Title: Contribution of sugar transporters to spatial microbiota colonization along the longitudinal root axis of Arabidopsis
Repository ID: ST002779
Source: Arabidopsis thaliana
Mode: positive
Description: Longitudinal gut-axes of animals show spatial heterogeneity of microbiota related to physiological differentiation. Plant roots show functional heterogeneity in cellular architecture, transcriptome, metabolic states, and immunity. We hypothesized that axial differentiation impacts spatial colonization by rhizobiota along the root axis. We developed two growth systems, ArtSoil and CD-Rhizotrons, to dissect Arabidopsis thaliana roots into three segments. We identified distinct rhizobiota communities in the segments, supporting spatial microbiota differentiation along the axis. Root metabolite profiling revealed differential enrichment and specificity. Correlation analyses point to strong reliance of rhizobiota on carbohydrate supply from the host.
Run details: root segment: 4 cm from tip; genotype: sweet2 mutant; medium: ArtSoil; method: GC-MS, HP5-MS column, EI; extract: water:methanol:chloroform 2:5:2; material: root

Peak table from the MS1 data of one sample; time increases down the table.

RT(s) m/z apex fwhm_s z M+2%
1206 83.1 5.5e3 2 - -
1206 156.0 3.1e3 2 - -
1206 171.1 2.4e3 2 - -
1206 82.0 2.2e3 2 - -
1206 313.2 8.6e3 2 1 -
1206 129.0 8.5e3 3 - -
1206 71.1 4.5e3 2 - -
1206 143.0 3.8e3 2 - -
1206 112.1 3.1e3 2 - -
1206 157.0 3.0e3 2 - -
1206 109.0 2.4e3 2 - -
1206 469.4 2.4e3 2 1 15
1206 367.3 2.2e3 2 1 20
1207 204.1 1.3e4 2 - -
1207 297.2 2.9e3 2 1 -
1207 99.0 2.0e3 3 - -
1207 148.0 1.6e4 2 - -
1207 185.1 5.4e3 2 1 17
1207 386.3 2.2e3 2 1 -
1210 314.0 2.0e3 2 - -
1217 204.1 1.2e4 3 - -
1217 205.1 4.5e3 3 - -
1218 361.2 9.8e3 3 1 16
1218 319.1 3.1e3 2 - -
1220 295.1 4.7e3 2 1 21
1220 221.1 8.1e3 2 1 19
1220 369.1 3.0e3 1 1 -
1223 362.1 2.3e3 3 - -
1231 169.0 7.2e3 2 1 -
1231 271.1 7.1e3 2 - -
1231 243.1 6.5e3 2 - -
1231 242.1 5.2e3 2 - -
1231 314.1 4.4e3 2 - -
1232 373.0 2.1e3 2 - -
1232 451.1 4.3e3 2 - -
1232 355.1 2.6e3 2 - -
1232 389.0 2.2e3 2 - -
1232 348.1 3.4e3 2 1 18
1233 114.0 4.7e3 2 - -
1234 263.1 2.3e3 2 1 -
1234 390.2 3.5e3 3 - -
1234 262.1 3.4e3 2 - -
1234 84.1 6.3e3 2 - -
1234 202.1 2.0e3 4 - -
1234 98.1 4.2e3 2 - -
1234 158.0 2.6e3 3 - -
1234 85.1 2.4e3 4 - -
1234 121.0 2.1e3 2 - -
1234 315.1 2.1e3 3 - -
1235 112.1 1.3e4 2 - -
1235 70.1 9.9e3 2 - -
1235 71.1 9.5e3 2 - -
1235 113.1 6.7e3 2 - -
1235 83.1 6.5e3 2 - -
1235 143.1 5.4e3 3 - -
1235 139.1 3.7e3 2 - -
1235 125.1 2.7e3 2 - -
1235 166.0 2.5e3 2 - -
1235 81.0 2.3e3 5 - -
1235 82.0 2.0e3 4 - -
1235 97.0 4.0e3 4 - -
1235 297.2 3.6e3 2 - -
1235 67.0 2.1e3 4 - -
1235 161.0 3.8e3 2 - -
1235 89.0 4.2e3 4 - -
1235 163.0 3.4e3 2 - -
1235 116.0 3.2e3 3 - -
1235 101.0 2.8e3 5 - -
1236 117.0 1.6e4 2 1 -
1236 206.1 1.4e4 2 - -
1236 189.0 1.0e4 2 - -
1236 229.1 6.4e3 2 - -
1236 157.0 6.0e3 3 - -
1236 332.1 5.9e3 2 - -
1236 233.1 4.3e3 2 - -
1236 232.1 3.6e3 2 - -
1236 345.1 3.3e3 2 - -
1236 216.1 2.9e3 2 - -
1236 173.0 2.5e3 2 - -
1236 145.0 2.4e3 2 - -
1236 598.3 2.4e3 2 1 -
1236 215.0 2.4e3 2 - -
1236 241.1 2.3e3 2 - -
1236 234.0 2.1e3 2 - -
1236 346.1 2.1e3 3 - -
1236 243.1 1.6e4 2 - -
1236 160.1 1.1e4 2 - -
1236 331.1 1.0e4 2 - -
1236 231.1 1.0e4 2 - -
1236 480.3 9.7e3 2 1 26
1236 305.1 6.4e3 2 - -
1236 203.1 5.9e3 3 - -
1236 244.1 5.8e3 2 - -
1236 245.1 5.6e3 2 - -
1236 451.2 5.2e3 2 1 26
1236 300.1 4.5e3 2 1 23
1236 221.1 4.3e3 4 - -
1236 259.1 4.0e3 2 - -
1236 333.1 4.0e3 2 1 26
1236 230.1 3.9e3 2 - -
1236 247.1 3.6e3 2 - -
1236 257.0 3.3e3 2 - -
1236 291.1 3.2e3 2 - -
1236 210.0 3.0e3 2 - -
1236 269.0 2.8e3 3 - -
1236 190.0 2.7e3 2 - -
1236 268.1 2.6e3 3 - -
1236 246.0 2.6e3 2 - -
1236 318.1 2.3e3 3 - -
1236 274.1 2.2e3 2 - -
1236 155.1 3.7e3 4 - -
1236 317.1 2.7e3 2 - -
1236 306.1 2.5e3 2 - -
1240 305.1 3.0e3 2 - -
1240 169.1 5.4e3 2 - -
1240 243.1 4.9e3 2 - -
1240 160.0 3.3e3 2 - -
1240 451.2 3.1e3 2 1 -
1240 271.1 5.8e3 2 1 -
1240 494.3 4.5e3 2 1 25
1240 245.1 4.1e3 2 1 -
1240 333.1 3.8e3 2 1 22
1240 231.1 2.8e3 2 - -
1243 117.0 1.1e4 2 - -
1243 425.4 6.0e3 2 1 -
1243 132.0 5.7e3 2 - -
1243 160.1 2.3e3 2 - -
1243 440.4 2.0e3 2 1 -
1244 248.9 2.8e3 2 - -
1244 415.1 1.8e4 2 1 29
1244 401.0 1.7e4 2 1 29
1244 325.0 1.1e4 2 1 -
1244 265.0 1.1e4 2 1 -
1244 279.1 9.2e3 2 - -
1244 339.0 7.4e3 2 1 -
1244 131.0 7.1e3 3 - -
1244 268.0 6.7e3 2 - -
1244 145.0 6.4e3 3 - -
1244 461.0 6.0e3 2 1 -
1244 280.1 4.3e3 2 - -
1244 459.0 3.8e3 2 1 -
1244 535.0 3.2e3 2 1 -
1244 385.0 2.8e3 2 1 -
1244 251.0 2.7e3 2 - -
1244 473.0 2.5e3 2 1 -
1244 87.0 2.2e3 3 - -
1245 505.1 1.9e4 2 1 15
1245 327.0 1.6e4 2 1 24
1245 399.0 8.3e3 2 1 -
1245 475.0 5.6e3 2 1 -
1245 489.1 5.3e3 2 1 -
1245 269.0 5.0e3 2 1 -
1245 413.1 4.3e3 2 1 -
1245 219.1 3.9e3 3 - -
1245 353.1 3.4e3 2 - -
1245 577.2 3.1e3 2 1 -
1245 323.0 2.7e3 1 1 -
1245 210.0 2.6e3 3 - -
1245 487.1 2.4e3 2 1 -
1245 477.0 2.1e3 2 1 27
1245 285.0 2.1e3 2 1 14
1245 205.1 1.3e4 3 - -
1245 206.1 5.6e3 3 - -
1245 203.0 2.2e3 3 - -
1245 531.3 2.1e3 1 1 -
1245 233.0 2.0e3 2 - -
1245 271.1 4.3e3 2 1 29
1245 319.1 6.5e3 2 1 19
1245 169.0 3.7e3 2 - -
1245 243.1 3.5e3 2 - -
1245 160.0 2.3e3 2 - -
1251 204.1 1.2e4 2 - -
1251 361.2 7.7e3 2 1 17
1256 169.0 2.0e3 2 - -
1256 361.2 6.3e3 2 1 19
1259 451.1 2.7e3 2 1 29
1260 361.1 4.3e3 2 1 -
1263 197.0 2.5e3 2 - -
1264 361.1 7.4e3 2 1 16
1266 222.1 2.2e3 2 - -
1266 295.1 5.0e3 2 1 -
1266 221.1 7.8e3 2 - -
1266 369.1 2.6e3 2 1 28
1267 123.1 2.5e3 2 - -
1267 172.0 2.1e3 2 - -
1267 341.2 8.3e3 2 1 -
1267 129.0 6.6e3 2 - -
1267 117.0 6.0e3 2 - -
1267 97.1 6.0e3 2 - -
1267 213.1 5.5e3 2 1 -
1267 145.1 5.0e3 2 - -
1267 71.1 5.0e3 2 - -
1267 85.1 4.5e3 2 - -
1267 98.0 4.0e3 2 - -
1267 159.1 3.8e3 2 1 -
1267 139.1 3.5e3 2 - -
1267 112.1 3.3e3 2 - -
1267 70.1 3.3e3 2 - -
1267 157.0 2.7e3 2 - -
1267 229.1 2.4e3 2 - -
1267 201.2 1.1e4 2 1 -
1267 111.1 6.4e3 2 - -
1267 357.3 6.2e3 1 1 16
1267 83.1 6.0e3 2 - -
1267 247.1 5.9e3 1 1 -
1267 95.0 4.7e3 2 - -
1267 143.0 3.4e3 2 - -
1267 84.0 3.4e3 2 - -
1267 113.0 3.3e3 2 - -
1267 109.0 3.3e3 2 - -
1267 81.0 3.2e3 2 - -
1267 156.0 3.0e3 2 - -
1267 132.0 2.8e3 2 - -
1267 325.2 2.7e3 2 1 -
1267 246.1 2.7e3 2 - -
1267 215.1 2.5e3 2 - -
1267 99.1 2.4e3 2 - -
1267 82.0 2.4e3 2 - -
1271 361.2 8.1e3 2 1 19
1271 271.0 2.0e3 2 - -
1271 70.1 4.2e3 3 - -
1271 138.1 2.1e3 2 - -
1272 201.1 1.3e4 3 1 -
1272 129.0 8.7e3 3 - -
1272 357.3 8.6e3 2 1 -
1272 117.0 8.4e3 3 1 -
1272 97.1 8.3e3 3 - -
1272 213.1 6.8e3 2 1 -
1272 145.0 6.7e3 2 - -
1272 159.1 6.1e3 2 1 -
1272 98.1 5.8e3 3 - -
1272 229.1 4.4e3 2 - -
1272 246.1 4.4e3 2 - -
1272 231.1 4.3e3 2 - -
1272 113.1 4.2e3 3 - -
1272 82.1 3.7e3 3 - -
1272 84.0 3.7e3 3 - -
1272 172.0 3.5e3 2 - -
1272 91.0 3.2e3 3 - -
1272 228.1 3.2e3 2 - -
1272 67.0 2.9e3 4 - -
1272 171.0 2.9e3 2 - -
1272 215.1 2.9e3 3 - -
1272 170.1 2.7e3 2 - -
1272 154.1 2.4e3 3 - -
1272 130.0 2.3e3 4 - -
1272 341.2 1.1e4 3 1 -
1272 83.1 8.1e3 3 - -
1272 131.0 8.1e3 2 - -
1272 247.1 6.0e3 2 1 -
1272 268.2 5.8e3 3 - -
1272 95.1 5.3e3 3 - -
1272 132.0 4.8e3 3 - -
1272 143.0 4.3e3 2 - -
1272 139.1 4.2e3 3 - -
1272 81.0 4.2e3 3 - -
1272 157.0 3.7e3 3 - -
1272 325.2 3.0e3 3 1 -
1272 123.1 3.0e3 3 - -
1272 497.4 2.8e3 3 1 18
1272 266.2 2.5e3 3 - -
1272 71.1 6.6e3 3 - -
1272 85.1 5.0e3 3 - -
1272 112.1 4.2e3 3 - -
1272 109.1 3.9e3 3 - -
1272 169.1 3.9e3 3 - -
1272 173.0 3.3e3 3 - -
1272 110.1 2.0e3 3 - -
1273 111.1 1.0e4 3 - -
1273 137.0 2.0e3 3 - -
1273 185.1 8.3e3 2 1 12
1273 156.0 4.4e3 3 - -
1273 324.3 3.8e3 2 - -
1273 99.1 3.3e3 3 - -
1273 395.4 2.4e3 2 1 -
1273 414.3 2.3e3 2 - -
1273 125.0 2.2e3 4 - -
1284 239.1 3.9e3 2 1 -
1284 204.1 9.2e3 2 - -
1288 267.0 1.8e4 2 1 23
1288 327.0 1.2e4 2 1 28
1288 265.0 8.4e3 2 - -
1288 279.0 7.0e3 2 - -
1288 205.0 6.6e3 2 - -
1288 339.0 6.0e3 2 - -
1288 145.1 4.6e3 2 - -
1288 219.1 3.1e3 3 - -
1288 280.1 3.1e3 2 - -
1288 353.0 2.6e3 2 - -
1288 459.0 2.6e3 2 1 -
1288 250.9 2.6e3 2 - -
1288 340.0 2.3e3 2 - -
1288 505.2 1.3e4 2 1 16
1288 415.1 1.3e4 2 - -
1288 401.0 1.3e4 2 1 -
1288 325.0 7.6e3 2 1 -
1288 416.1 5.9e3 2 - -
1288 399.0 5.2e3 2 - -
1288 475.0 4.3e3 2 1 -
1288 489.1 4.1e3 2 1 -
1288 461.0 4.1e3 2 1 -
1288 417.0 4.0e3 2 1 -
1288 403.0 4.0e3 2 1 -
1288 577.2 3.5e3 2 1 -
1288 359.0 3.4e3 2 1 -
1288 413.0 3.4e3 2 1 -
1288 206.1 3.3e3 3 - -
1288 266.0 2.7e3 2 - -
1288 535.0 2.6e3 2 1 -
1288 400.0 2.6e3 2 - -
1296 357.0 2.1e3 2 - -
1297 189.0 2.7e3 4 - -
1297 239.0 2.1e3 2 1 -
1297 165.0 2.0e3 49 - -
1297 129.0 1.0e4 2 - -
1297 197.0 4.2e3 2 1 -
1297 343.1 2.8e3 3 - -
1297 169.0 2.3e3 3 - -
1297 130.0 2.3e3 3 - -
1297 143.0 2.2e3 2 - -
1297 271.1 2.1e3 2 - -
1298 218.1 8.0e3 2 - -
1298 318.1 6.8e3 2 - -
1298 103.0 6.0e3 3 - -
1298 305.1 5.9e3 2 - -
1298 319.1 4.1e3 2 - -
1298 219.1 3.6e3 2 - -
1298 230.1 3.2e3 2 - -
1298 293.1 2.8e3 2 - -
1298 233.0 2.3e3 2 - -
1298 306.1 2.1e3 2 - -
1298 289.1 5.7e3 2 1 19
1298 433.2 5.2e3 2 1 -
1298 231.0 2.4e3 2 - -
1298 243.0 2.3e3 3 - -
1310 221.1 8.9e3 2 1 17
1310 295.1 4.6e3 2 - -
1310 369.1 2.9e3 2 - -
1317 130.0 4.1e3 2 - -
1317 143.0 3.9e3 2 - -
1317 103.1 1.9e4 2 1 -
1317 309.1 8.8e3 2 1 17
1317 117.0 8.0e3 2 - -
1317 189.0 5.8e3 2 - -
1317 232.1 5.6e3 2 - -
1317 293.1 5.1e3 2 - -
1317 203.0 4.7e3 2 - -
1317 257.0 3.3e3 2 1 -
1317 89.0 3.2e3 3 - -
1317 161.0 3.0e3 4 - -
1317 237.0 2.6e3 2 - -
1317 251.0 2.6e3 2 - -
1317 132.0 2.1e3 2 - -
1317 259.0 2.1e3 2 1 28
1317 450.2 1.5e4 2 1 24
1317 131.0 8.7e3 2 - -
1317 331.1 8.2e3 2 1 29
1317 319.1 7.8e3 2 1 22
1317 229.1 6.6e3 2 - -
1317 231.1 5.2e3 2 - -
1317 157.0 4.8e3 2 - -
1317 235.1 4.5e3 2 - -
1317 294.1 4.2e3 2 - -
1317 236.1 3.8e3 2 - -
1317 101.0 2.9e3 4 - -
1317 116.0 2.8e3 3 - -
1317 233.0 2.7e3 2 - -
1317 241.0 2.5e3 2 - -
1317 252.0 2.5e3 2 - -
1317 113.0 2.1e3 5 - -
1317 155.1 3.4e3 2 - -
1319 305.1 7.3e3 2 - -
1319 231.1 4.0e3 2 - -
1319 320.1 2.3e3 2 - -
1320 230.1 8.2e3 2 - -
1320 318.1 7.5e3 2 - -
1320 319.1 5.8e3 2 - -
1320 293.1 4.3e3 2 1 -
1320 306.1 3.1e3 2 - -
1320 291.1 2.6e3 2 - -
1320 190.0 2.1e3 2 - -
1320 266.0 2.1e3 2 - -
1320 433.2 7.4e3 2 1 28
1329 354.2 1.2e4 2 - -
1329 269.0 4.6e3 4 1 -
1329 450.2 3.2e3 2 1 25
1329 265.0 7.9e3 2 - -
1329 339.0 5.9e3 2 - -
1329 267.9 5.0e3 2 - -
1329 251.0 2.9e3 4 - -
1329 266.0 2.6e3 2 - -
1329 340.0 2.4e3 2 - -
1329 369.1 1.9e4 2 1 29
1329 327.0 1.1e4 2 1 29
1329 415.1 1.0e4 2 1 -
1329 279.0 6.8e3 2 - -
1329 399.0 4.4e3 2 1 -
1329 145.1 4.2e3 2 - -
1329 206.1 3.9e3 4 - -
1329 403.0 3.7e3 2 1 -
